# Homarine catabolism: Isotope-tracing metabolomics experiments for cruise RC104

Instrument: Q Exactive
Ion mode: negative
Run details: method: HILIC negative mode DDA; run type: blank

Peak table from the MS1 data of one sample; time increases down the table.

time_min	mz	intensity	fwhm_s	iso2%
0.08	94.9641	7.1e4	12	-
0.08	96.9343	5.8e4	15	-
0.08	98.9325	2.5e4	9	-
0.11	144.9743	2.7e4	8	-
0.13	143.9145	3.8e4	19	-
0.13	114.9005	2.6e4	20	-
0.17	297.1527	1.5e4	16	-
0.19	96.9685	6.0e4	142	-
0.19	212.0183	4.1e4	5	-
0.21	212.1311	4.6e4	38	-
0.21	116.8986	1.4e4	22	-
0.28	61.0254	1.7e4	32	-
0.32	61.1147	7.7e4	5	-
0.32	61.0141	1.7e4	37	-
0.34	129.0545	1.3e4	22	-
0.37	141.0003	7.4e4	20	-
0.37	61.0088	1.5e4	25	-
0.37	61.0201	1.3e4	17	-
0.38	61.0361	3.2e4	14	-
0.38	212.1228	2.1e4	40	-
0.41	61.1150	8.7e4	9	-
0.41	211.2791	5.2e4	17	-
0.41	212.8741	5.0e4	12	-
0.45	110.0347	4.9e4	6	-
0.45	173.0460	1.5e4	21	-
0.48	130.0399	8.0e4	5	-
0.48	131.0351	6.3e4	7	-
0.48	148.0506	5.6e4	7	-
0.48	171.0667	4.5e4	7	-
0.48	157.0510	4.4e4	7	-
0.48	159.0666	4.0e4	7	-
0.48	147.0665	3.8e4	8	-
0.48	90.0084	3.1e4	4	-
0.48	135.0552	2.0e4	15	-
0.48	119.0602	1.9e4	9	-
0.48	146.0349	1.5e4	16	-
0.50	90.9322	1.5e4	23	-
0.50	74.9925	1.4e4	15	-
0.54	61.1150	8.8e4	8	-
0.54	337.3303	1.5e4	9	-
0.61	61.0256	1.8e4	78	-
0.63	141.0003	7.4e4	11	-
0.63	108.0190	2.3e4	20	-
0.65	92.0241	7.9e4	7	-
0.65	82.0285	7.9e4	7	-
0.65	145.0509	7.8e4	7	-
0.65	121.0507	5.4e4	6	-
0.65	107.0431	5.2e4	7	-
0.65	134.0348	4.9e4	8	-
0.65	163.0616	3.8e4	7	-
0.65	122.0348	3.7e4	8	-
0.65	138.0662	3.4e4	8	-
0.65	66.0085	3.0e4	11	-
0.65	121.0283	2.5e4	36	-
0.65	173.0824	2.0e4	11	-
0.65	177.0773	1.5e4	13	-
0.65	178.9331	1.5e4	93	-
0.68	350.8698	2.3e4	67	-
0.70	61.0358	2.5e4	24	-
0.72	211.7864	1.5e4	25	-
0.74	273.9167	1.7e4	35	-
0.76	244.9054	4.3e4	75	-
0.76	76.9867	3.0e4	13	-
0.76	156.0557	1.3e4	13	-
0.78	148.0506	5.2e4	8	-
0.78	171.0667	3.3e4	12	-
0.78	416.8414	2.2e4	19	-
0.78	117.0544	1.7e4	29	-
0.78	268.9242	1.7e4	20	-
0.78	94.9125	1.3e4	37	-
0.81	211.2788	5.5e4	11	-
0.81	440.8599	1.6e4	31	-
0.81	115.0056	1.2e4	26	-
0.83	129.0545	2.0e4	36	-
0.83	94.9918	1.5e4	29	-
0.83	188.0919	1.4e4	15	-
0.85	310.8774	3.4e4	61	-
0.87	212.1327	2.8e4	16	-
0.90	61.1150	9.8e4	11	-
0.90	334.8959	5.0e4	63	-
0.92	400.8675	3.5e4	61	-
0.92	110.0428	1.5e4	55	-
0.92	117.0908	1.2e4	26	-
0.94	141.0003	7.8e4	45	-
0.96	144.9743	6.3e4	126	-
0.96	100.9448	3.0e4	51	-
0.96	313.9093	1.4e4	66	-
0.96	145.9696	1.4e4	37	-
0.96	157.0107	1.3e4	24	-
0.98	135.0346	1.5e4	25	-
0.98	474.2851	1.2e4	13	-
1.01	82.0285	8.4e4	7	-
1.01	111.0551	4.9e4	7	-
1.01	68.0129	4.3e4	6	-
1.01	138.0661	4.0e4	6	-
1.01	157.0509	4.0e4	13	-
1.03	92.0241	1.0e5	7	-
1.03	120.0554	8.5e4	4	-
1.03	136.0504	7.7e4	5	-
1.03	123.0551	7.3e4	7	-
